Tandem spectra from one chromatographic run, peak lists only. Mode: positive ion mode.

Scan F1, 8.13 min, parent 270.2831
[85.1004 = 72, 98.0939 = 91, 125.1354 = 59, 217.9528 = 94, 225.2548 = 88, 229.0915 = 100, 251.1607 = 53]

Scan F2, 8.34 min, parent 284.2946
[81.0671 = 5, 110.1058 = 10, 129.0693 = 5, 129.0916 = 7, 131.0828 = 5, 135.1136 = 10, 136.1175 = 8, 153.1235 = 5, 181.1499 = 5, 199.0559 = 7, 203.0939 = 6, 229.2038 = 6, 237.2203 = 9, 284.2956 = 100]

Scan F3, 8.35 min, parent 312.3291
[93.0681 = 7, 109.0651 = 4, 111.0242 = 6, 163.0586 = 8, 185.1310 = 4, 187.1457 = 5, 191.1833 = 9, 199.1461 = 5, 246.1181 = 4, 294.3031 = 6, 312.3282 = 100]

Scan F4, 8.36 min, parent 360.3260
[75.0030 = 3, 98.0620 = 3, 135.0775 = 4, 137.1381 = 5, 205.1019 = 3, 208.8954 = 3, 215.1379 = 3, 226.2561 = 4, 240.2084 = 3, 283.2581 = 6, 318.2837 = 4, 358.2143 = 3, 358.3279 = 3, 360.3253 = 100]

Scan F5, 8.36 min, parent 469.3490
[81.0678 = 14, 124.1247 = 11, 136.1213 = 10, 155.0117 = 11, 226.1308 = 10, 299.2484 = 11, 304.1681 = 12, 323.2778 = 12, 466.3320 = 15, 466.5363 = 100, 467.2870 = 14, 467.3766 = 12, 467.5404 = 33, 469.3459 = 93]

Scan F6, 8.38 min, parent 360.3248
[83.0834 = 4, 94.0712 = 3, 97.0998 = 4, 98.0565 = 8, 102.0161 = 3, 103.0001 = 3, 137.0822 = 3, 164.1112 = 3, 167.8086 = 4, 202.1494 = 4, 255.2404 = 3, 358.2590 = 5, 358.3624 = 5, 360.3245 = 100]

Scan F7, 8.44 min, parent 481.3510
[89.0606 = 3, 142.1568 = 2, 144.0455 = 4, 171.1405 = 3, 182.0828 = 2, 215.1803 = 4, 242.9083 = 2, 262.2523 = 2, 406.7997 = 2, 437.2833 = 2, 461.3890 = 3, 479.2891 = 3, 479.3911 = 2, 481.3487 = 100]

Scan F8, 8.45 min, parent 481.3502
[87.0401 = 2, 131.0841 = 1, 159.1124 = 1, 227.1056 = 1, 279.2419 = 1, 290.1503 = 1, 312.2869 = 1, 325.1389 = 1, 341.2425 = 1, 355.2826 = 1, 415.2626 = 1, 422.2702 = 1, 479.2715 = 2, 481.3484 = 100]

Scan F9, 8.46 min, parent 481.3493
[85.0957 = 2, 122.0586 = 1, 179.1120 = 1, 195.1003 = 1, 199.1597 = 2, 214.1450 = 2, 237.1449 = 1, 243.1720 = 1, 313.2725 = 2, 419.3759 = 1, 445.7523 = 2, 479.3749 = 2, 479.5230 = 1, 481.3520 = 100]

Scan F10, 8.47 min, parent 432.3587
[98.9834 = 30, 151.0763 = 16, 160.9503 = 14, 163.0759 = 23, 164.0797 = 35, 164.9805 = 12, 191.1053 = 100, 192.1070 = 19, 194.9943 = 21, 197.0146 = 21, 283.2598 = 26, 325.3145 = 14, 414.3517 = 17, 432.3649 = 46]

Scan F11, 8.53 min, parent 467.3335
[143.0887 = 1, 162.1367 = 1, 184.0696 = 1, 213.1608 = 2, 227.2025 = 1, 323.1537 = 2, 337.9170 = 1, 383.3223 = 1, 421.3630 = 1, 446.3647 = 1, 460.9756 = 1, 464.3804 = 3, 465.3661 = 5, 467.3358 = 100]

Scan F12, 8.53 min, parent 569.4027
[115.1122 = 11, 117.0914 = 5, 119.0853 = 8, 121.0986 = 8, 133.0967 = 5, 173.1516 = 8, 175.1315 = 7, 183.1175 = 7, 197.1383 = 5, 214.1531 = 8, 249.1783 = 5, 338.2617 = 6, 567.4331 = 5, 569.4039 = 100]

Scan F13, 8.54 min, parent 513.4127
[142.0267 = 3, 511.2896 = 2, 511.3601 = 100, 513.4135 = 85]

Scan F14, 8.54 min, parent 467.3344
[109.0468 = 2, 133.0868 = 2, 139.0735 = 4, 151.0737 = 2, 166.1651 = 3, 339.3251 = 2, 346.8283 = 2, 356.0293 = 2, 447.4070 = 4, 464.4020 = 3, 465.1877 = 2, 465.3525 = 3, 465.3831 = 3, 467.3350 = 100]

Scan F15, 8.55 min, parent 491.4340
[81.0656 = 5, 89.0576 = 13, 98.9843 = 7, 119.0154 = 5, 133.0803 = 8, 157.1090 = 5, 165.0891 = 7, 206.0777 = 5, 239.1445 = 8, 311.2517 = 5, 311.2948 = 100, 312.2984 = 25, 489.3303 = 6, 491.4314 = 19]

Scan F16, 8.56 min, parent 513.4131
[511.3606 = 100, 513.4127 = 95]

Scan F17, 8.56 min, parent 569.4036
[81.0293 = 5, 115.1100 = 7, 117.0885 = 4, 119.0869 = 5, 145.1036 = 4, 159.1179 = 5, 173.1287 = 4, 173.1532 = 9, 175.1450 = 5, 185.1354 = 4, 209.1345 = 5, 231.1962 = 5, 476.3654 = 7, 569.4034 = 100]

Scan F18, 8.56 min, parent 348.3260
[81.0368 = 4, 86.0950 = 7, 112.0770 = 5, 137.1208 = 4, 138.0904 = 4, 153.1339 = 4, 157.1669 = 5, 163.1453 = 3, 172.1204 = 3, 199.1663 = 6, 200.1668 = 4, 263.2361 = 4, 346.6669 = 4, 348.3268 = 100]

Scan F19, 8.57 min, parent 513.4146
[115.0753 = 2, 142.0272 = 3, 147.1182 = 2, 175.0322 = 2, 184.1475 = 2, 233.1743 = 3, 283.2490 = 2, 339.2931 = 2, 375.2221 = 2, 405.3036 = 2, 495.4857 = 2, 510.3872 = 3, 511.3594 = 59, 513.4140 = 100]

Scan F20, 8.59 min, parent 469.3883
[119.0854 = 1, 215.1434 = 1, 220.0235 = 1, 239.1566 = 2, 299.2576 = 2, 430.3830 = 1, 452.4349 = 1, 466.3044 = 3, 466.3807 = 2, 466.5319 = 6, 467.2633 = 2, 467.3323 = 40, 467.5372 = 8, 469.3863 = 100]

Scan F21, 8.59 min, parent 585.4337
[157.0984 = 4, 191.1811 = 4, 227.1966 = 10, 311.2878 = 5, 312.2889 = 4, 345.3547 = 7, 352.2430 = 4, 558.0157 = 4, 582.3533 = 4, 582.4006 = 12, 582.9117 = 7, 583.4124 = 10, 583.4568 = 4, 585.4346 = 100]

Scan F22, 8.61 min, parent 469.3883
[121.1036 = 2, 123.1176 = 2, 316.2038 = 2, 341.2768 = 3, 347.3208 = 1, 394.2454 = 2, 409.3884 = 1, 450.4352 = 2, 466.2625 = 3, 466.3046 = 2, 466.5348 = 11, 467.3326 = 17, 467.5367 = 8, 469.3868 = 100]

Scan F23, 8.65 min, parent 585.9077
[131.0855 = 5, 199.1692 = 4, 221.1437 = 5, 227.2007 = 100, 228.2035 = 10, 255.2311 = 7, 309.2809 = 7, 315.2534 = 6, 334.2436 = 7, 406.3780 = 6, 544.0925 = 5, 582.4317 = 6, 583.4164 = 12, 585.9095 = 12]

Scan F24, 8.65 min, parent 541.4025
[123.1186 = 3, 142.0273 = 21, 183.1851 = 3, 227.1935 = 6, 273.1983 = 4, 278.2897 = 3, 282.2736 = 5, 283.2792 = 4, 365.6950 = 5, 488.4583 = 4, 515.3776 = 4, 523.4813 = 3, 539.3859 = 10, 541.4062 = 100]

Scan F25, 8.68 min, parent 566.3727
[133.0992 = 7, 199.1300 = 11, 227.2006 = 79, 255.2261 = 9, 271.1772 = 7, 282.2807 = 24, 310.3105 = 16, 311.2951 = 21, 312.2873 = 7, 563.3725 = 7, 563.6015 = 9, 563.8913 = 10, 564.4016 = 18, 566.3755 = 100]

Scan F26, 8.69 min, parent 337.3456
[81.0696 = 24, 97.0977 = 7, 109.1020 = 7, 121.0991 = 8, 123.1115 = 4, 161.0990 = 3, 170.1583 = 5, 179.1805 = 4, 265.2530 = 5, 267.2674 = 8, 282.2796 = 4, 335.2389 = 4, 335.3378 = 9, 337.3470 = 100]

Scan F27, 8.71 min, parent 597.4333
[81.0284 = 1, 87.0409 = 1, 115.1099 = 1, 117.0885 = 1, 173.1519 = 1, 231.1909 = 1, 311.2959 = 1, 339.3264 = 12, 340.3280 = 4, 577.4668 = 2, 578.4778 = 1, 594.4910 = 4, 595.4952 = 2, 597.4344 = 100]

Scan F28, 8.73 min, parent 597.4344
[173.1516 = 1, 227.2009 = 1, 311.2947 = 1, 339.3242 = 2, 340.3298 = 1, 594.4910 = 1, 597.4341 = 100]

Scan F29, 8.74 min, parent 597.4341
[311.2911 = 1, 339.3256 = 1, 594.4915 = 1, 597.4343 = 100]

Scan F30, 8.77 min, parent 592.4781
[117.0894 = 5, 171.1373 = 60, 172.1403 = 7, 199.1687 = 100, 200.1732 = 14, 227.1995 = 98, 228.2026 = 12, 255.2305 = 76, 256.2366 = 12, 310.3085 = 3, 311.2947 = 6, 339.3285 = 3, 575.4485 = 4, 592.4791 = 61]

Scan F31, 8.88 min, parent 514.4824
[142.0248 = 6, 212.2378 = 7, 224.2350 = 18, 242.2462 = 21, 252.2703 = 8, 272.2562 = 7, 283.2640 = 5, 478.4610 = 15, 479.4613 = 9, 496.4725 = 100, 497.4759 = 29, 511.3954 = 25, 512.4006 = 11, 514.4834 = 100]

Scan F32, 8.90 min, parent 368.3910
[86.0981 = 7, 118.0841 = 4, 139.1075 = 6, 143.0821 = 5, 161.1240 = 5, 163.1078 = 5, 172.1663 = 12, 175.0961 = 5, 193.1319 = 6, 200.1985 = 4, 200.9047 = 5, 202.1588 = 5, 366.3667 = 7, 368.3877 = 100]

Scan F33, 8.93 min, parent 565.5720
[117.0905 = 25, 153.1251 = 11, 173.1370 = 12, 280.2673 = 15, 281.2948 = 28, 282.2783 = 100, 283.2851 = 12, 299.3053 = 12, 310.3065 = 66, 327.2798 = 12, 327.3364 = 28, 563.3214 = 13, 563.3747 = 12, 565.5661 = 58]

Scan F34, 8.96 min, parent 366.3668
[87.0430 = 66, 121.0992 = 24, 124.1295 = 47, 144.1371 = 24, 149.1303 = 19, 167.0849 = 27, 198.1846 = 26, 200.8390 = 20, 227.2190 = 30, 296.2940 = 24, 303.2592 = 31, 331.3300 = 43, 349.3474 = 100]

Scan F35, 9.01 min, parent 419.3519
[119.0831 = 2, 123.1148 = 3, 141.0474 = 7, 153.0535 = 100, 154.0583 = 9, 156.1700 = 3, 157.1045 = 3, 161.1395 = 3, 177.1628 = 3, 245.2244 = 3, 309.2537 = 3, 351.2950 = 3, 417.2314 = 3, 419.3541 = 94]

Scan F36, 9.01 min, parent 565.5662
[135.1154 = 5, 263.2411 = 5, 280.2304 = 5, 280.2612 = 4, 281.2933 = 10, 282.2476 = 7, 282.2789 = 61, 283.2785 = 17, 299.3042 = 16, 309.3224 = 10, 310.3115 = 96, 311.3127 = 27, 327.3327 = 18, 565.5686 = 100]

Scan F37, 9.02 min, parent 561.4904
[95.0845 = 8, 109.0989 = 8, 137.1346 = 10, 149.1295 = 8, 279.2323 = 84, 280.2360 = 16, 281.2961 = 15, 282.2777 = 95, 299.3080 = 9, 309.3250 = 10, 310.3101 = 100, 327.3425 = 15, 559.3788 = 18, 559.4688 = 13]

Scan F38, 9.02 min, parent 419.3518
[109.0977 = 3, 111.1138 = 3, 125.0599 = 2, 125.1065 = 3, 141.0559 = 7, 141.0877 = 2, 145.0984 = 3, 153.0539 = 86, 154.0570 = 2, 271.2485 = 2, 279.1918 = 2, 320.2260 = 2, 343.2900 = 2, 419.3523 = 100]

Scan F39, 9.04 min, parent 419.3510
[83.0822 = 2, 99.1148 = 3, 117.0701 = 2, 125.0584 = 6, 126.0626 = 2, 133.1053 = 2, 153.0536 = 100, 154.0539 = 5, 338.2470 = 2, 363.2905 = 2, 417.3292 = 3, 419.3524 = 81]

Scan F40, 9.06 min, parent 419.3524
[76.0377 = 5, 95.0839 = 5, 99.0053 = 5, 119.0497 = 5, 123.1142 = 5, 125.0578 = 10, 141.0587 = 14, 143.0882 = 8, 153.0533 = 100, 154.0566 = 8, 163.1474 = 6, 167.0720 = 7, 417.3854 = 6, 419.3531 = 77]

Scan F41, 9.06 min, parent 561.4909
[83.0852 = 7, 175.1320 = 7, 279.2304 = 24, 280.2335 = 7, 282.2456 = 8, 282.2776 = 94, 299.3072 = 12, 309.3222 = 11, 310.3101 = 100, 311.3137 = 8, 327.3344 = 18, 559.3842 = 24, 559.4689 = 10, 561.4866 = 8]

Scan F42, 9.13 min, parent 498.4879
[98.9831 = 25, 111.1191 = 12, 155.0072 = 14, 228.2330 = 22, 242.2411 = 12, 253.2180 = 10, 257.2800 = 9, 270.2800 = 34, 271.2844 = 13, 288.2881 = 20, 478.4535 = 12, 480.4786 = 98, 481.4862 = 24, 498.4883 = 100]

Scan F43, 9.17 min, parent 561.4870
[81.0689 = 7, 95.0864 = 8, 279.2335 = 26, 281.2940 = 9, 282.2779 = 85, 299.3050 = 18, 309.3249 = 19, 310.3093 = 100, 327.3376 = 18, 542.5101 = 7, 558.3593 = 13, 558.8798 = 18, 559.3828 = 29, 561.4894 = 68]

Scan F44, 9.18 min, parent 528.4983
[227.2002 = 10, 238.2516 = 24, 239.2516 = 12, 256.2637 = 52, 270.2823 = 7, 272.2589 = 9, 314.2673 = 7, 457.6700 = 6, 492.4747 = 12, 509.3957 = 7, 510.4878 = 100, 511.4905 = 36, 526.3016 = 8, 528.4999 = 98]

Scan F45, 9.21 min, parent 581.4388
[228.2039 = 1, 229.2074 = 1, 263.2394 = 1, 279.2288 = 3, 280.2328 = 1, 297.2393 = 1, 367.3551 = 2, 561.4861 = 1, 562.4864 = 1, 578.4951 = 1, 581.4398 = 100]

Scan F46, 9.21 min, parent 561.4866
[81.0685 = 8, 95.0843 = 6, 227.2002 = 100, 228.2041 = 10, 279.2326 = 10, 282.2793 = 33, 283.2796 = 7, 299.3050 = 6, 310.3107 = 28, 327.3337 = 5, 367.3586 = 6, 542.4841 = 5, 559.3791 = 16, 561.4900 = 51]

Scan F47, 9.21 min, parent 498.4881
[98.9836 = 16, 155.0132 = 9, 228.2310 = 14, 229.2359 = 9, 238.2585 = 8, 242.2458 = 18, 252.2603 = 15, 256.2648 = 34, 270.2782 = 31, 480.4792 = 100, 481.4773 = 42, 482.4909 = 14, 495.5574 = 9, 498.4895 = 70]

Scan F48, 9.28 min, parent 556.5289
[124.0870 = 9, 199.1669 = 10, 227.2003 = 100, 252.2656 = 12, 255.2324 = 9, 262.2491 = 17, 264.2652 = 11, 270.2800 = 21, 535.4885 = 8, 536.4988 = 20, 538.5190 = 43, 539.5215 = 15, 554.5215 = 12, 556.5312 = 51]

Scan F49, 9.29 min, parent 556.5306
[124.0850 = 5, 227.2000 = 55, 252.2662 = 10, 264.2686 = 6, 270.2786 = 19, 271.2797 = 5, 288.2863 = 6, 520.5127 = 12, 536.5039 = 9, 537.5144 = 4, 538.5197 = 52, 539.5242 = 22, 554.5154 = 9, 556.5309 = 100]

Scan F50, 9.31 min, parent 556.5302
[124.0857 = 4, 227.2002 = 12, 252.2659 = 13, 253.2705 = 4, 264.2684 = 4, 270.2777 = 21, 520.5120 = 11, 521.5098 = 5, 536.5073 = 4, 538.5198 = 52, 539.5224 = 15, 540.5302 = 6, 554.5150 = 6, 556.5310 = 100]

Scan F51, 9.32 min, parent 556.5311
[227.1963 = 8, 240.2672 = 8, 252.2695 = 24, 253.2711 = 9, 268.2620 = 7, 270.2809 = 36, 271.2844 = 11, 284.2946 = 7, 288.2864 = 8, 520.5149 = 20, 538.5218 = 60, 539.5199 = 20, 554.4335 = 6, 556.5301 = 100]

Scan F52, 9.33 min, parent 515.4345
[133.1003 = 7, 155.1113 = 8, 227.1665 = 11, 227.1999 = 100, 228.2016 = 25, 255.2305 = 10, 256.2658 = 9, 262.2500 = 7, 266.2726 = 11, 283.2611 = 10, 290.8258 = 6, 479.3196 = 7, 494.4833 = 7, 513.3572 = 7]

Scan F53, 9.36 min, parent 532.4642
[97.0731 = 6, 117.0939 = 6, 153.1667 = 8, 199.1685 = 13, 227.1986 = 100, 228.1999 = 33, 262.2466 = 9, 268.2243 = 6, 283.2644 = 6, 333.2286 = 7, 515.4413 = 10, 530.3580 = 7, 530.4612 = 9, 532.4598 = 7]

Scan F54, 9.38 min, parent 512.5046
[236.2383 = 9, 242.2475 = 19, 252.2686 = 27, 253.2692 = 9, 264.2679 = 11, 270.2788 = 35, 271.2800 = 9, 288.2902 = 8, 492.4774 = 18, 493.4870 = 7, 494.4916 = 84, 495.4996 = 22, 496.4983 = 7, 512.5038 = 100]

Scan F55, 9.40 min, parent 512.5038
[81.0702 = 4, 242.2474 = 15, 252.2687 = 25, 264.2679 = 12, 270.2792 = 43, 271.2802 = 10, 288.2878 = 11, 476.4847 = 7, 492.4807 = 5, 494.4935 = 100, 495.4982 = 30, 496.4966 = 7, 510.3716 = 6, 512.5068 = 85]

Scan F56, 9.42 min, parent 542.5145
[95.0841 = 2, 240.2679 = 7, 252.2677 = 25, 253.2691 = 6, 270.2789 = 31, 271.2819 = 6, 272.2573 = 8, 288.2881 = 3, 506.4948 = 8, 507.4949 = 3, 524.5039 = 80, 525.5076 = 30, 526.5096 = 5, 542.5151 = 100]

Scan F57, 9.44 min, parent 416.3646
[123.0839 = 5, 137.0555 = 3, 150.0668 = 13, 150.0990 = 3, 151.0744 = 85, 152.0777 = 9, 176.0833 = 3, 177.0883 = 8, 191.1072 = 26, 192.1008 = 3, 205.1195 = 6, 206.1221 = 4, 414.3705 = 4, 416.3650 = 100]

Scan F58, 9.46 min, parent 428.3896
[133.1020 = 7, 137.0948 = 8, 149.0960 = 9, 163.1093 = 12, 165.0910 = 100, 166.0923 = 8, 175.1116 = 5, 177.0896 = 16, 191.1069 = 18, 205.1215 = 8, 219.1364 = 6, 261.1828 = 6, 385.3454 = 6, 428.3871 = 28]

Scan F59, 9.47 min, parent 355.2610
[81.0728 = 14, 119.0854 = 8, 131.0857 = 16, 135.1151 = 12, 145.1015 = 8, 159.1164 = 17, 174.1358 = 12, 189.1355 = 13, 195.1340 = 12, 213.1635 = 12, 227.1414 = 8, 245.1463 = 9, 337.2463 = 9, 355.2632 = 100]

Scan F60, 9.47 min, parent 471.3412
[104.9900 = 21, 247.2391 = 6, 273.1996 = 6, 299.2722 = 12, 307.1987 = 10, 359.3350 = 7, 378.4149 = 7, 425.2890 = 6, 428.3835 = 10, 441.3205 = 6, 450.4664 = 7, 452.3805 = 9, 469.3007 = 11, 471.3341 = 100]

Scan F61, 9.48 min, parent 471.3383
[104.9908 = 18, 107.0662 = 7, 179.1085 = 8, 190.0845 = 8, 256.2607 = 8, 299.2497 = 6, 428.3855 = 17, 468.3772 = 5, 469.3842 = 9, 469.4643 = 5, 471.3397 = 100]

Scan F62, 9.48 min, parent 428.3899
[134.1048 = 5, 149.0955 = 8, 163.1105 = 15, 165.0895 = 100, 166.0949 = 12, 177.0884 = 22, 178.0917 = 5, 191.1069 = 23, 201.1299 = 7, 205.1229 = 15, 219.1354 = 11, 303.2296 = 5, 317.2502 = 7, 428.3895 = 27]

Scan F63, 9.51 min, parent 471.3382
[97.0997 = 9, 98.9802 = 6, 104.9931 = 18, 233.1723 = 9, 299.2279 = 7, 326.1097 = 11, 350.3865 = 6, 353.9193 = 10, 395.2515 = 7, 428.3751 = 14, 450.4715 = 6, 468.4456 = 7, 469.4850 = 5, 471.3366 = 100]

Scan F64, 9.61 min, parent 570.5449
[227.1984 = 11, 257.2609 = 10, 266.2850 = 20, 284.2918 = 33, 285.2979 = 13, 488.3705 = 11, 534.5269 = 26, 535.5181 = 13, 550.5149 = 13, 552.5324 = 68, 553.5297 = 9, 567.4611 = 12, 568.5601 = 11, 570.5479 = 100]

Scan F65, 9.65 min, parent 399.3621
[85.1021 = 2, 97.0654 = 16, 109.0632 = 12, 110.0684 = 2, 123.0794 = 4, 173.1288 = 2, 177.1242 = 2, 199.0664 = 2, 215.1772 = 3, 327.2139 = 2, 329.2822 = 2, 381.3479 = 2, 397.3002 = 2, 399.3628 = 100]

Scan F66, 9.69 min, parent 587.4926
[195.1216 = 5, 199.1681 = 5, 221.2218 = 4, 222.2299 = 4, 227.1997 = 100, 255.1942 = 4, 255.2307 = 69, 256.2354 = 14, 281.2476 = 5, 283.2578 = 8, 284.2680 = 5, 311.2918 = 6, 584.5073 = 6, 585.3903 = 5]

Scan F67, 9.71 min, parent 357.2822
[113.0953 = 41, 121.1040 = 52, 150.1348 = 61, 176.1467 = 34, 177.1579 = 56, 181.1167 = 78, 201.1637 = 42, 243.2065 = 50, 257.2291 = 47, 275.1977 = 58, 339.2847 = 100, 341.2522 = 44, 355.2500 = 77, 355.2845 = 69]

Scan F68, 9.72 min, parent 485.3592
[104.9910 = 19, 119.0076 = 10, 124.1209 = 8, 165.1647 = 9, 219.1983 = 14, 247.2408 = 8, 265.2505 = 28, 283.2586 = 13, 306.3101 = 9, 343.1541 = 8, 447.4247 = 9, 465.3842 = 11, 465.4312 = 11, 485.3571 = 100]

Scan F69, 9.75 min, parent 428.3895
[137.0949 = 13, 149.0932 = 8, 163.1136 = 11, 164.0829 = 6, 165.0899 = 100, 166.0919 = 7, 173.1315 = 5, 177.0892 = 14, 191.1059 = 10, 201.1254 = 5, 204.1114 = 4, 205.1236 = 17, 303.2379 = 4, 428.3934 = 10]

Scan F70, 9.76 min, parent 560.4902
[124.0869 = 11, 127.1161 = 7, 199.1711 = 9, 213.2374 = 9, 227.1986 = 58, 228.2059 = 19, 248.2139 = 7, 255.2318 = 100, 256.2353 = 18, 266.2830 = 8, 283.2580 = 15, 284.3013 = 9, 395.3857 = 8, 515.3172 = 23]

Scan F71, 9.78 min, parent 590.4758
[95.0875 = 5, 172.0916 = 5, 180.0894 = 7, 195.1354 = 6, 225.0473 = 6, 225.1549 = 7, 303.1461 = 8, 312.3024 = 8, 460.2159 = 5, 587.4419 = 14, 587.5460 = 8, 588.4180 = 17, 588.5080 = 14, 590.4766 = 100]

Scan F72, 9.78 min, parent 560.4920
[109.0991 = 16, 124.0874 = 37, 199.1500 = 18, 227.2003 = 100, 255.2409 = 52, 262.2472 = 19, 309.3159 = 19, 497.3576 = 19, 516.3336 = 22, 517.3115 = 16, 531.6551 = 21, 542.4817 = 17, 543.4776 = 23, 558.4489 = 33]

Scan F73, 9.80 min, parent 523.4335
[240.2717 = 7, 242.2457 = 19, 252.2651 = 18, 254.2898 = 10, 256.2621 = 12, 266.2845 = 23, 270.2747 = 17, 283.2682 = 6, 284.2956 = 37, 508.5116 = 100, 509.4143 = 7, 509.5140 = 13, 521.2923 = 6, 523.4331 = 31]

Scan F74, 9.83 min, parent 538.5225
[135.1156 = 5, 252.2709 = 15, 256.2603 = 7, 264.2115 = 5, 264.2690 = 100, 265.2742 = 22, 282.2787 = 22, 283.2811 = 9, 478.2295 = 4, 502.5059 = 5, 520.5072 = 54, 521.5115 = 11, 522.5183 = 6, 535.3192 = 5]

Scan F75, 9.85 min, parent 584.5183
[95.0835 = 6, 252.2673 = 32, 253.2713 = 8, 270.2776 = 27, 272.2593 = 12, 283.2570 = 7, 494.4971 = 8, 506.4865 = 17, 524.5041 = 100, 525.5106 = 46, 526.5138 = 13, 566.5152 = 44, 567.5154 = 12, 584.5262 = 51]

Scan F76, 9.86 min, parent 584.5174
[240.2632 = 4, 252.2688 = 12, 253.2686 = 9, 270.2776 = 26, 281.2484 = 5, 283.2583 = 5, 298.3085 = 4, 506.4884 = 9, 524.5052 = 100, 525.5072 = 27, 526.5110 = 5, 566.5166 = 38, 567.5255 = 12, 582.4733 = 6]

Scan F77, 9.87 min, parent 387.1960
[163.1239 = 7, 341.1892 = 15, 385.2524 = 23, 385.3011 = 6, 387.1979 = 100]

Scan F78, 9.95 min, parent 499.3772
[87.0443 = 8, 104.9949 = 8, 118.0729 = 4, 119.0104 = 5, 151.1212 = 5, 157.1167 = 5, 177.0982 = 5, 215.1945 = 5, 411.3261 = 4, 429.3819 = 6, 437.2435 = 4, 476.4089 = 4, 497.2407 = 5, 499.3752 = 100]

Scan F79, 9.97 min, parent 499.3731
[87.0423 = 26, 104.9924 = 13, 119.0077 = 7, 119.0835 = 8, 133.0225 = 31, 213.1820 = 5, 213.2290 = 8, 237.2384 = 7, 309.2792 = 5, 343.8920 = 7, 411.3179 = 7, 430.3731 = 7, 457.3409 = 6, 499.3711 = 100]

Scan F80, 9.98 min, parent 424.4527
[119.0830 = 2, 171.1393 = 3, 199.1668 = 3, 200.2050 = 4, 242.1600 = 2, 256.2601 = 3, 266.8544 = 3, 298.3130 = 2, 341.2790 = 2, 360.7351 = 4, 378.3027 = 3, 422.2340 = 2, 422.3433 = 4, 424.4538 = 100]

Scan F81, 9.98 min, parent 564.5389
[252.2679 = 12, 264.2661 = 100, 265.2708 = 26, 282.2799 = 20, 283.2814 = 8, 515.3251 = 8, 546.5245 = 50, 547.5275 = 30, 548.5262 = 6, 561.3254 = 16, 561.4973 = 6, 562.2941 = 5, 562.3275 = 8, 562.5119 = 10]

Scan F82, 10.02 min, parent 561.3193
[111.1149 = 6, 264.2668 = 100, 265.2703 = 11, 281.2237 = 7, 282.2771 = 26, 310.3052 = 18, 417.3461 = 6, 457.2723 = 8, 499.3693 = 9, 546.5195 = 62, 547.5273 = 14, 559.3798 = 55, 559.5153 = 15, 561.3161 = 68]

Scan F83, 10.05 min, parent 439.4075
[87.0426 = 18, 145.0838 = 8, 177.1615 = 7, 186.1251 = 6, 206.9989 = 7, 211.2473 = 15, 216.0367 = 9, 351.3276 = 10, 396.9790 = 5, 437.1904 = 17, 437.2339 = 23, 439.4086 = 100]

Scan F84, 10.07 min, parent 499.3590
[87.0440 = 57, 88.0495 = 25, 104.9910 = 100, 157.0889 = 34, 199.1721 = 43, 204.1294 = 24, 255.2657 = 33, 292.1902 = 24, 328.9811 = 24, 340.2738 = 25, 365.1880 = 27, 439.3498 = 31, 457.2665 = 24, 457.3367 = 32]

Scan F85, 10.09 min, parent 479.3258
[98.9846 = 13, 116.9920 = 6, 123.0011 = 10, 174.0848 = 8, 225.1729 = 8, 242.2919 = 10, 250.1679 = 7, 269.1756 = 10, 311.1305 = 10, 431.2440 = 8, 433.3773 = 9, 458.4282 = 6, 459.2755 = 13, 479.3236 = 100]

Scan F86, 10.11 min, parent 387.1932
[135.0483 = 9, 149.0255 = 9, 233.1848 = 5, 309.1303 = 7, 318.9899 = 7, 341.1439 = 10, 341.1927 = 17, 343.1954 = 10, 371.2236 = 6, 384.2671 = 8, 385.2560 = 60, 387.1956 = 100]

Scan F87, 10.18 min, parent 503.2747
[121.0606 = 7, 173.1065 = 7, 183.1236 = 5, 353.2174 = 7, 399.2384 = 12, 408.3807 = 6, 457.2724 = 19, 458.2667 = 9, 466.2123 = 8, 500.4695 = 8, 501.1970 = 8, 501.3070 = 5, 501.3629 = 20, 503.2820 = 100]

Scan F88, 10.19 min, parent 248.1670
[89.0736 = 5, 107.0605 = 6, 124.0854 = 100, 125.0878 = 10, 135.0801 = 3, 148.0846 = 17, 149.0900 = 4, 165.1084 = 5, 189.1090 = 6, 190.0925 = 6, 205.0945 = 6, 206.0948 = 3]

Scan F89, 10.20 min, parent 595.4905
[177.1631 = 5, 191.1402 = 4, 214.1501 = 4, 255.2353 = 6, 312.3195 = 3, 354.2055 = 4, 399.2182 = 4, 458.4380 = 4, 486.0501 = 4, 578.5083 = 5, 592.3643 = 4, 592.5613 = 4, 593.3255 = 6, 595.4951 = 100]

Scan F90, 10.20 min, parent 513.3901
[130.0461 = 16, 133.0240 = 13, 135.1170 = 18, 137.1291 = 14, 139.1448 = 13, 143.0322 = 15, 209.1806 = 13, 243.0139 = 16, 265.2552 = 22, 266.2497 = 17, 267.1603 = 13, 283.2614 = 17, 510.4697 = 17, 513.3941 = 100]

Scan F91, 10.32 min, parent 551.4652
[81.0696 = 11, 177.1024 = 9, 198.2261 = 11, 205.1587 = 11, 264.2721 = 11, 268.2509 = 11, 284.2912 = 15, 287.0241 = 12, 327.2112 = 10, 480.3306 = 9, 516.5240 = 12, 533.8722 = 9, 535.5194 = 10, 551.4733 = 100]

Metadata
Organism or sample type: Homo sapiens
Instrument: maXis impact HD
Study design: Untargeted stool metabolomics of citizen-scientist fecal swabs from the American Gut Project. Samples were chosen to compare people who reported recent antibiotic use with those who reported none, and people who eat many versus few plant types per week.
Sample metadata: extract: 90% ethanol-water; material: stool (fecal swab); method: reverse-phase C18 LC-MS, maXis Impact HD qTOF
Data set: American Gut Phase 1 - Metabolomics
Accession: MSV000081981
